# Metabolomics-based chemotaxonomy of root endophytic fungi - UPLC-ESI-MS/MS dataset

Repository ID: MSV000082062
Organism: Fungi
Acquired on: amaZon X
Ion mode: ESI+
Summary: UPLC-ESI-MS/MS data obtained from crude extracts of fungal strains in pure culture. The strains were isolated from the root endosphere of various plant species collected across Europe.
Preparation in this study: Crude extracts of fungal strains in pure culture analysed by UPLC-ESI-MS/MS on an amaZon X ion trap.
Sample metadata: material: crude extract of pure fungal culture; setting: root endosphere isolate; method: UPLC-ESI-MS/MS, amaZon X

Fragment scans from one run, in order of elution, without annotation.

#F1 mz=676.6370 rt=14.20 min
     peak_mz    Intensity
=========================
     218.059           11
     336.150           58
     337.158           16
     350.180           45
     351.168           13
     449.232           16
     463.239           19
     464.250           15
     549.251           51
     550.289           17
     562.292            8
     563.250          100
     564.267           37
     565.260           11

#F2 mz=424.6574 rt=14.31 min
     peak_mz    Intensity
=========================
     294.286            2
     338.388            2
     350.362           14
     351.335            4
     352.427            3
     360.391            4
     378.430            2
     388.402            5
     389.344            2
     396.351            7
     397.398            4
     406.359          100
     407.339           32
     408.339            8

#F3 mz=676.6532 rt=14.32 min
     peak_mz    Intensity
=========================
     218.097            8
     336.155           51
     337.164           11
     350.177           34
     351.201            8
     354.177            8
     449.208           13
     463.220           21
     464.307            8
     549.244           40
     550.268           18
     563.277          100
     564.266           36
     565.337            8

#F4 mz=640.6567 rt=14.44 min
     peak_mz    Intensity
=========================
     186.101            8
     196.139          100
     197.192           14
     214.087           49
     215.135            9
     283.269            4
     427.277           28
     445.308            4
     527.259           41
     528.241           12
     542.273            5
     605.284            4
     612.247           18
     624.664            7

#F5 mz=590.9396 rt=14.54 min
     peak_mz    Intensity
=========================
     294.307           30
     295.268            6
     296.366           15
     306.381            3
     310.320            5
     312.305          100
     313.341           20
     338.326           33
     339.314           12
     562.594            4
     572.626           39
     573.528           22
     574.665            4
     589.241            3

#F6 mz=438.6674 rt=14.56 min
     peak_mz    Intensity
=========================
     142.084           31
     160.044           48
     296.309           70
     324.308           31
     336.331           14
     374.312           61
     392.357           47
     393.365           21
     394.332           46
     396.370           16
     410.383          100
     411.376           24
     420.311           55
     421.368           17

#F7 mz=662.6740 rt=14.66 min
     peak_mz    Intensity
=========================
     218.205            6
     219.122            1
     236.106            3
     336.157           54
     337.138           14
     338.123            2
     354.173            7
     449.230           25
     450.237            8
     451.229            2
     549.256          100
     550.228           29
     551.251            5
     607.348            1

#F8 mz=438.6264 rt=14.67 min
     peak_mz    Intensity
=========================
     142.035           11
     160.063           46
     296.321           73
     338.357          100
     339.344           25
     364.423           11
     366.297           20
     374.367           11
     392.384           29
     394.388           11
     410.380           38
     420.369           90
     421.423           26
     422.394           11

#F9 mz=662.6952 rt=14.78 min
     peak_mz    Intensity
=========================
     218.090            8
     219.144            1
     236.039            2
     336.174           54
     337.173           12
     338.230            3
     354.130            8
     449.234           25
     450.261            9
     451.241            1
     467.193            2
     549.254          100
     550.244           34
     551.276            5

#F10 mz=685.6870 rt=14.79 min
     peak_mz    Intensity
=========================
     196.110           13
     197.088            1
     214.100            2
     427.242            3
     428.278            2
     444.899            1
     527.305            2
     528.248            1
     612.181            2
     640.304          100
     641.255           37
     642.334            7
     668.379            2
     683.388            3

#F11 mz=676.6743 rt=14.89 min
     peak_mz    Intensity
=========================
     218.100            9
     336.184           50
     337.201           14
     350.150           32
     351.156            9
     354.128            9
     449.182           11
     450.242            7
     463.261           25
     549.236           41
     550.253           16
     563.274          100
     564.289           39
     565.198           11

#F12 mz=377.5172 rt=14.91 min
     peak_mz    Intensity
=========================
     142.168           10
     157.088           70
     158.165            9
     159.099          100
     160.104           11
     171.118           83
     172.112           10
     185.209           13
     197.107           35
     199.169           10
     209.134           12
     211.079           15
     251.149           16
     253.163           30

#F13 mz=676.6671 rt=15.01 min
     peak_mz    Intensity
=========================
     218.102            7
     336.141           63
     337.151           18
     350.175           33
     449.237           10
     463.263           26
     464.246            8
     541.324            8
     542.369            8
     549.275           40
     550.277           12
     563.295          100
     564.254           39
     565.287           13

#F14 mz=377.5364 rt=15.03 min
     peak_mz    Intensity
=========================
     157.132           25
     159.121           26
     171.126           32
     183.097           12
     197.101           25
     249.191           13
     250.168           23
     251.177           80
     253.175           40
     283.247           18
     293.179          100
     297.171           24
     307.202           35
     355.142           16

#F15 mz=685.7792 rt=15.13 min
     peak_mz    Intensity
=========================
     196.105           11
     197.123            2
     214.103            2
     427.234            3
     428.249            2
     445.120            2
     527.202            1
     612.327            3
     639.522            1
     640.312          100
     641.272           35
     642.243            8
     668.425            1
     683.401            1

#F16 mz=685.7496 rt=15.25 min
     peak_mz    Intensity
=========================
     196.134           11
     197.161            2
     214.112            2
     427.234            2
     438.384            2
     444.380            2
     445.202            1
     515.289            3
     527.248            2
     637.991            1
     639.336            2
     640.307          100
     641.278           36
     642.311            9

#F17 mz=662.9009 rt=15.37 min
     peak_mz    Intensity
=========================
     218.124            5
     336.177           42
     337.154           11
     354.243            7
     449.257           27
     450.245            9
     495.284           17
     496.327            6
     549.292           89
     550.289           33
     551.291           78
     552.287           28
     607.290          100
     608.276           28

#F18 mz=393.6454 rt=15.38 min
     peak_mz    Intensity
=========================
     199.105           15
     211.101            7
     223.133            5
     227.174            4
     251.188            8
     267.133           25
     268.154          100
     269.127           37
     270.177            5
     283.279            4
     309.162           11
     335.258           17
     336.225            7
     375.282            7

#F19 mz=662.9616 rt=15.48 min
     peak_mz    Intensity
=========================
     218.135            9
     336.181           50
     337.164           21
     354.183           10
     449.220           25
     450.248            8
     495.235            7
     496.202            4
     549.252          100
     550.282           38
     551.298           36
     552.270           15
     607.306           41
     608.315           17

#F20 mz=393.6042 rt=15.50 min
     peak_mz    Intensity
=========================
     195.093            4
     199.140            8
     211.117            9
     227.143            7
     251.164            6
     253.154            4
     267.161           23
     268.143          100
     269.150           29
     270.167            5
     309.211            8
     335.173           11
     349.309            4
     375.311            7

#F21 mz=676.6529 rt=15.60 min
     peak_mz    Intensity
=========================
     218.110            9
     336.143           64
     337.156           16
     350.169           41
     354.137           10
     368.193            8
     449.266           12
     463.271           28
     464.287           12
     549.296           62
     550.260           21
     563.271          100
     564.270           33
     565.205           17

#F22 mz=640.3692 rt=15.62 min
     peak_mz    Intensity
=========================
     186.125            5
     196.127          100
     197.139           12
     214.145           37
     215.082            5
     314.168            6
     399.178            4
     427.215           25
     428.296            7
     527.232           24
     528.271            9
     612.273           13
     613.245            5
     622.239            5

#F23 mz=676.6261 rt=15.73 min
     peak_mz    Intensity
=========================
     218.098            8
     336.177           56
     337.156           13
     350.193           30
     352.127            6
     354.173            8
     449.254           12
     463.272           24
     464.237            8
     549.244           37
     550.273           17
     563.261          100
     564.264           39
     565.217           11

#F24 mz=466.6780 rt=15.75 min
     peak_mz    Intensity
=========================
     239.130           15
     296.244           15
     324.336           71
     366.349           13
     368.367           60
     380.324           19
     396.357           24
     406.384          100
     407.452           17
     410.351           27
     436.376           14
     448.439           42
     449.347           24
     450.422           41

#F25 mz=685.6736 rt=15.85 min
     peak_mz    Intensity
=========================
     196.136           10
     197.185            2
     214.132            4
     427.251            5
     428.223            1
     527.170            2
     571.380            1
     612.308            2
     613.319            2
     640.299          100
     641.277           36
     642.320            7
     668.342            1
     683.427            1

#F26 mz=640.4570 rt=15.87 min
     peak_mz    Intensity
=========================
     196.124          100
     197.161           18
     214.129           50
     215.112            6
     359.218           10
     427.223           32
     527.225           38
     528.192           13
     612.242           16
     613.365            9
     620.361            8
     621.444            7
     622.456            7
     638.384            6

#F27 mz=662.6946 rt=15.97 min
     peak_mz    Intensity
=========================
     218.097            8
     236.089            2
     336.148           58
     337.183           15
     338.139            3
     354.153            8
     355.168            2
     449.213           23
     450.193            7
     467.271            2
     549.255          100
     550.264           33
     551.278            6
     552.313            2

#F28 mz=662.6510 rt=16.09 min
     peak_mz    Intensity
=========================
     218.112           10
     236.140            3
     336.163           57
     337.139           13
     338.048            2
     354.174            8
     449.224           33
     450.231            9
     451.161            3
     467.214            2
     549.263          100
     550.250           33
     551.224            7
     607.300            3

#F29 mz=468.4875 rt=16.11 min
     peak_mz    Intensity
=========================
     283.159            6
     296.286            6
     324.301           15
     325.389            3
     364.348           14
     365.409            5
     368.356          100
     369.353           18
     376.311            8
     395.355            3
     396.269            6
     424.376            8
     450.396            8
     451.294            5

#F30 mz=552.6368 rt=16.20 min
     peak_mz    Intensity
=========================
     186.037           12
     213.083           18
     213.977            9
     217.085           10
     229.077           78
     230.044           15
     231.047           10
     241.071           10
     256.065           76
     257.042          100
     258.052           26
     480.364            9
     522.386           10
     536.377           12

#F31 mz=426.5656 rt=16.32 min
     peak_mz    Intensity
=========================
     294.245            1
     322.367           75
     323.385           20
     324.330           55
     325.343           13
     350.420            1
     351.167            1
     352.280            1
     368.340          100
     369.363           23
     370.388            2
     382.361           10
     383.370            3
     408.486            3

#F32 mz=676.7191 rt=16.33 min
     peak_mz    Intensity
=========================
     218.080            8
     336.157           51
     337.190           11
     350.170           27
     351.171            8
     354.115            6
     368.167            5
     449.231           11
     463.228           25
     549.237           35
     550.243           14
     563.271          100
     564.243           34
     565.250           11

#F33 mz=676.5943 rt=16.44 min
     peak_mz    Intensity
=========================
     218.107           11
     336.145           50
     337.135           13
     350.194           37
     351.197            8
     449.246           10
     463.250           29
     464.289           11
     465.178            8
     549.274           39
     550.284           21
     563.275          100
     564.273           39
     565.244           16

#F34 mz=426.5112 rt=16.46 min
     peak_mz    Intensity
=========================
     244.227           20
     322.365           96
     323.378           20
     324.306           63
     325.322           24
     368.319          100
     369.360           26
     381.385            5
     382.380            9
     383.368            8
     407.370            8
     408.232           15
     409.312           10
     411.069            5

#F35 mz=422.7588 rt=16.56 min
     peak_mz    Intensity
=========================
     120.163            3
     134.160           27
     135.100            2
     148.101           13
     296.276           10
     308.263            2
     322.267            9
     336.271          100
     337.259           39
     338.271            7
     350.256           15
     351.252            9
     352.258            2
     364.332            2

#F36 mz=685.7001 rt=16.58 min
     peak_mz    Intensity
=========================
     196.132           12
     197.133            1
     214.121            3
     215.100            1
     427.264            4
     445.163            1
     527.293            3
     612.340            3
     640.299          100
     641.255           34
     642.248            5
     668.308            1
     683.387            1

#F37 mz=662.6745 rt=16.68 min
     peak_mz    Intensity
=========================
     218.091            5
     236.055            2
     336.166           57
     337.145           15
     338.140            3
     354.158            7
     449.244           27
     450.230            7
     451.183            3
     549.263          100
     550.222           34
     551.238            9
     552.233            2
     618.313            2

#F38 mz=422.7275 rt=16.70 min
     peak_mz    Intensity
=========================
     134.150           12
     148.124           10
     149.165            2
     296.238            3
     322.283            9
     323.289            3
     336.257          100
     337.253           36
     338.281            3
     350.318           14
     351.284            7
     364.228            1
     365.280            3
     378.247            2

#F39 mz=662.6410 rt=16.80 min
     peak_mz    Intensity
=========================
     218.090            8
     236.131            2
     336.166           66
     337.146           15
     338.129            2
     354.200            6
     355.210            2
     448.774            1
     449.214           28
     450.279            6
     467.218            3
     549.244          100
     550.252           36
     551.200            5

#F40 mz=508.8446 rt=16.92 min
     peak_mz    Intensity
=========================
     256.251          100
     257.250           13
     268.302            4
     270.287            9
     284.273            1
     298.267            2
     312.355            2
     326.398            6
     340.369           13
     341.389            3
     355.366            5
     368.425            5
     396.423            3
     410.473            2

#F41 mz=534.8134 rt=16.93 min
     peak_mz    Intensity
=========================
     240.214            1
     256.291            4
     268.326           19
     269.277            4
     296.324          100
     297.302           22
     408.453            2
     422.457            1
     450.480            2
     451.464            1
     464.529            3
     478.409            2

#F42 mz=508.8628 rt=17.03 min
     peak_mz    Intensity
=========================
     256.241          100
     257.268           18
     268.154            2
     270.320            7
     284.356            3
     298.247            4
     326.329            8
     340.392           15
     341.414            4
     354.405           14
     368.398            7
     382.410            5
     424.461            2
     452.526            4

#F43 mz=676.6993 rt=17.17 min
     peak_mz    Intensity
=========================
     218.088           10
     336.131           57
     337.146           11
     350.158           32
     351.198            8
     449.241            9
     463.279           19
     464.219            8
     465.239            9
     549.223           40
     550.260           22
     563.242          100
     564.245           39
     565.162           13

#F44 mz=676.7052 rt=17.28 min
     peak_mz    Intensity
=========================
     336.107           50
     337.129           24
     350.192           33
     351.161            8
     352.163            6
     354.137            9
     449.219           11
     463.269           24
     464.239            6
     549.241           41
     550.187           16
     563.274          100
     564.283           38
     565.192           16

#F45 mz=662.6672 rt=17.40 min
     peak_mz    Intensity
=========================
     218.074            5
     236.121            2
     336.147           54
     337.131           14
     338.171            2
     354.146            6
     449.253           24
     450.252            8
     467.232            2
     549.281          100
     550.280           29
     551.268            8
     562.226            2
     607.144            2

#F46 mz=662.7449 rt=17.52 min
     peak_mz    Intensity
=========================
     218.100            6
     336.156           59
     337.134           13
     338.180            3
     354.148           10
     449.221           22
     450.243            6
     467.196            2
     549.270          100
     550.248           33
     551.216            6
     552.229            2
     607.250            3
     618.295            2

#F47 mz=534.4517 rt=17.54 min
     peak_mz    Intensity
=========================
     212.166            2
     268.289          100
     269.268           31
     284.346            5
     296.328           69
     297.349           25
     298.313            3
     405.274            2
     450.394            3
     464.511            5
     465.500            3
     494.251            3
     515.524            3
     532.321            4

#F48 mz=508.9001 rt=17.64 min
     peak_mz    Intensity
=========================
     158.114            2
     256.261          100
     257.214           11
     268.303            2
     270.330           12
     298.343            4
     312.308            4
     327.311            2
     340.337           18
     341.299            6
     354.286           10
     368.358            2
     396.401            3
     438.472            2

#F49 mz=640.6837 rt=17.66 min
     peak_mz    Intensity
=========================
     186.127            7
     196.141          100
     197.100            9
     214.103           48
     215.148            5
     314.190            5
     427.248           30
     428.218            4
     527.244           25
     528.239            8
     612.304           20
     613.389            4
     622.287            5
     624.264            6

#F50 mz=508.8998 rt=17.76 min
     peak_mz    Intensity
=========================
     256.255          100
     257.287           15
     258.321            2
     270.266            7
     298.303            5
     305.242            3
     326.295            5
     340.295           14
     341.398            5
     354.435           11
     369.336            2
     382.430            3
     396.343            2
     438.409            2

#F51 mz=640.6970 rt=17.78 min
     peak_mz    Intensity
=========================
     186.138            2
     196.143          100
     197.105            6
     214.122           33
     215.132            5
     314.156            5
     427.234           20
     428.210            5
     527.252           35
     528.240            8
     612.321           18
     613.270            4
     621.218            3
     622.300            3

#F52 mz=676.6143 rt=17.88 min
     peak_mz    Intensity
=========================
     218.089            6
     336.146           55
     337.141           17
     350.160           35
     354.160            9
     449.236           14
     463.302           30
     464.286            6
     549.281           43
     550.230           16
     563.251          100
     564.240           32
     565.252           16
     656.493           11

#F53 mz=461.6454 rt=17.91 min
     peak_mz    Intensity
=========================
     151.068            9
     152.163            3
     153.064           23
     177.103            9
     181.076          100
     182.050           13
     183.143            2
     191.108            6
     192.157            2
     371.053            3
     401.361            3
     429.398           34
     430.394            9
     440.701            3

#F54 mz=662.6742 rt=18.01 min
     peak_mz    Intensity
=========================
     218.156            7
     236.070            5
     336.163           65
     337.163           18
     354.190            9
     355.218            2
     449.217           23
     450.230            7
     451.248            2
     549.255          100
     550.247           32
     551.295           11
     552.286            3
     607.321           10

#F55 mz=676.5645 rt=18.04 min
     peak_mz    Intensity
=========================
     218.107            6
     232.082            6
     336.133           70
     337.152           16
     350.150           32
     351.177           11
     354.164           11
     449.209            9
     463.272           28
     549.261           49
     550.268           15
     563.245          100
     564.243           27
     565.266           17

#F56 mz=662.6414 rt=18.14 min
     peak_mz    Intensity
=========================
     218.079            6
     336.175           56
     337.151           14
     338.220            3
     354.157           10
     355.227            2
     449.240           23
     450.342            3
     467.285            2
     549.266          100
     550.243           39
     551.267           13
     552.265            2
     607.328            7

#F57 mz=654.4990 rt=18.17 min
     peak_mz    Intensity
=========================
     196.129           81
     210.148          100
     214.097           51
     228.128           25
     427.290           11
     441.211           26
     459.199           13
     527.266           35
     541.307           42
     552.755           61
     553.746           90
     554.732           14
     555.670           11
     626.232           32

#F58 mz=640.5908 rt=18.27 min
     peak_mz    Intensity
=========================
     186.129            7
     196.145          100
     197.094           11
     214.105           47
     215.134            4
     314.147            5
     427.237           28
     527.249           28
     528.264            8
     593.731           11
     594.759            7
     612.303           20
     613.250            4
     615.238            3

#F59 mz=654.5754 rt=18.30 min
     peak_mz    Intensity
=========================
     196.141           52
     210.152           61
     211.188           11
     214.096           39
     228.180           19
     441.199           22
     527.258           15
     541.236           28
     552.728           96
     553.719          100
     554.696           23
     573.823           11
     609.499           12
     626.310           21

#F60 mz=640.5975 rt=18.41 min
     peak_mz    Intensity
=========================
     186.134            7
     196.102          100
     197.097           11
     214.127           52
     215.057            4
     427.215           26
     428.151            6
     445.133            5
     527.275           32
     528.248            7
     593.722           10
     594.746            6
     612.296           16
     613.254            5

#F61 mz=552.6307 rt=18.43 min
     peak_mz    Intensity
=========================
     359.924           11
     361.911          100
     362.913           13
     472.721            8
     474.332            7
     491.049           13
     491.341            8
     491.965            8
     492.317           14
     492.842            9
     493.368            8
     493.670           12
     523.014           10
     523.473           13

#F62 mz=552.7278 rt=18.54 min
     peak_mz    Intensity
=========================
     359.895           15
     361.898          100
     362.889           16
     471.670           11
     473.868           10
     490.341            9
     490.969           10
     491.248            9
     491.780           18
     492.069           11
     492.297            8
     493.078            8
     522.945           12
     523.610           17

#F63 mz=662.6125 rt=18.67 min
     peak_mz    Intensity
=========================
     218.161            6
     336.152           62
     337.156           16
     338.191            3
     354.135            9
     449.228           30
     450.228           12
     467.200            2
     549.263          100
     550.266           32
     551.307           17
     607.264           12
     608.386            2
     617.564            3

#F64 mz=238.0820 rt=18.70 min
     peak_mz    Intensity
=========================
     136.961            2
     176.901            2
     179.147            3
     190.977            4
     192.139            4
     193.001            3
     206.061          100
     207.083            4
     213.879            6
     215.083            2
     217.027            3
     217.954           12
     218.912            3
     235.944           20

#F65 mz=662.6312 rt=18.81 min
     peak_mz    Intensity
=========================
     218.088            5
     336.132           55
     337.178           14
     338.136            3
     354.117            6
     449.226           35
     450.245            8
     495.210            3
     549.247          100
     550.263           34
     551.221           19
     552.323            2
     607.272           14
     614.648            3

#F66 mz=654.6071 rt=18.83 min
     peak_mz    Intensity
=========================
     196.106           79
     210.114          100
     211.110           21
     214.145           45
     228.129           22
     317.044           20
     427.217           27
     441.292           26
     528.239           11
     541.208           33
     553.736           39
     554.715           16
     626.165           22
     645.896           13

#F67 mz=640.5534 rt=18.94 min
     peak_mz    Intensity
=========================
     186.137            6
     196.127          100
     197.078           11
     214.100           49
     215.122            6
     314.174            5
     427.244           29
     428.234           12
     445.028            8
     527.228           30
     528.334           12
     593.757           12
     594.747            6
     612.353           19

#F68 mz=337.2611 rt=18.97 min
     peak_mz    Intensity
=========================
     115.104            5
     143.086           31
     189.018           64
     190.017            9
     205.090          100
     206.050            9
     221.096           18
     231.043           28
     232.069            4
     249.069           41
     267.051           89
     268.046           10
     278.886            4
     293.838           10

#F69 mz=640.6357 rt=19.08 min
     peak_mz    Intensity
=========================
     186.098            4
     196.101          100
     197.107           14
     214.109           46
     215.097            7
     314.177            7
     427.253           23
     428.202            7
     444.878            3
     445.181            4
     527.263           36
     528.265           10
     612.225           18
     613.292            4

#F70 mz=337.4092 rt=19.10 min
     peak_mz    Intensity
=========================
     115.064            6
     143.047           38
     189.024           75
     190.045            9
     203.124            6
     205.091          100
     206.098           17
     220.994           13
     231.040           30
     232.044            7
     249.040           36
     250.058            6
     267.045           87
     268.057           11

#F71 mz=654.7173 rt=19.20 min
     peak_mz    Intensity
=========================
     196.090           82
     210.124          100
     214.104           71
     215.057           11
     228.129           26
     427.148            8
     428.112            8
     441.250           29
     442.255           13
     527.258           27
     541.040           11
     541.259           24
     542.306           13
     626.326           12

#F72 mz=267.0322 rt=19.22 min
     peak_mz    Intensity
=========================
     115.020            9
     116.022           10
     143.033           71
     189.050           93
     189.985           13
     205.078          100
     206.081           28
     220.060            7
     221.048           15
     222.022            9
     240.810           12
     246.772           14
     247.298           16
     249.099           39

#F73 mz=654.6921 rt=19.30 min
     peak_mz    Intensity
=========================
     196.126           90
     197.122           11
     210.141          100
     211.122           12
     214.084           51
     228.136           14
     427.210           14
     441.233           25
     527.239           10
     541.176           27
     542.324           10
     611.163            9
     626.265           16
     627.300           13

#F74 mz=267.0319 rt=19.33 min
     peak_mz    Intensity
=========================
     143.063           53
     149.145            7
     189.039          100
     190.066            9
     204.084            5
     205.141           71
     205.993            8
     220.050            7
     221.018            8
     231.283           14
     247.306            6
     247.921            6
     249.097           25
     250.045            8

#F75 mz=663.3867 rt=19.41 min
     peak_mz    Intensity
=========================
     336.118           14
     449.186            6
     495.184           13
     549.266           43
     550.261           21
     551.240           33
     552.135           16
     552.370            6
     606.696            6
     607.334          100
     608.258           35
     616.673            6
     617.598            8
     643.824            7
